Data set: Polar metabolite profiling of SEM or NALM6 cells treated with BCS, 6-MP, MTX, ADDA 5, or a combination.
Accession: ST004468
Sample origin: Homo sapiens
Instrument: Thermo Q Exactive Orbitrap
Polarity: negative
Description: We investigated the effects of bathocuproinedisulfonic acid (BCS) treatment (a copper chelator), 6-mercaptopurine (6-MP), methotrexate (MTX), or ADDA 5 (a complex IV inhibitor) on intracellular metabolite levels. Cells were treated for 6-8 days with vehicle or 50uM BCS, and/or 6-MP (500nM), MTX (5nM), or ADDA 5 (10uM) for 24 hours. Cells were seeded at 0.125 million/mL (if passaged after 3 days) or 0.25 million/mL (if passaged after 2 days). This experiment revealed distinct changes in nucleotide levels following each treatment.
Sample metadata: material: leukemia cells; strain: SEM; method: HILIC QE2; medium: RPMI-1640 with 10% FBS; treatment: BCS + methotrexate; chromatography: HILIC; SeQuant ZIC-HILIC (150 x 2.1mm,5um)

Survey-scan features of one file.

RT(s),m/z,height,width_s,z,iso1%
214,107.992,5.3e6,15,-,-
214,142.964,4.7e6,10,-,-
214,124.993,3.1e6,10,-,-
215,129.021,2.8e7,6,-,-
215,138.987,1.5e7,7,-,-
215,274.984,5.5e6,29,1,15
215,101.025,4.6e6,6,-,-
215,152.973,3.3e6,46,-,-
217,150.987,2.4e6,42,-,-
220,129.021,3.2e7,9,1,6
220,124.995,7.0e6,13,1,7
220,101.025,6.3e6,10,1,5
220,167.990,2.8e6,42,1,10
221,338.958,1.5e7,50,-,-
221,111.010,5.8e6,16,1,7
221,139.990,3.1e6,7,-,-
222,426.937,1.9e8,49,1,16
223,142.964,7.1e6,46,-,-
224,107.992,7.0e6,6,-,-
224,156.960,4.5e6,55,-,-
224,99.009,2.6e6,14,-,-
225,382.947,3.0e6,38,-,-
226,126.970,2.4e7,58,-,-
226,124.995,9.8e6,6,-,-
226,289.954,5.0e6,55,-,-
226,429.936,4.1e6,35,-,-
226,339.961,2.4e6,33,-,-
227,292.964,2.0e7,58,1,13
227,185.965,5.1e6,52,-,-
228,822.912,4.9e6,59,-,-
228,170.959,3.0e6,48,-,-
228,136.005,2.6e6,41,-,-
230,184.962,8.0e7,62,-,-
230,154.964,4.7e7,64,1,8
230,153.068,6.6e6,43,-,-
231,228.951,9.8e6,35,-,-
231,186.958,7.3e6,58,-,-
231,192.031,2.4e6,48,-,-
233,114.970,3.1e6,38,-,-
234,123.010,4.3e6,49,-,-
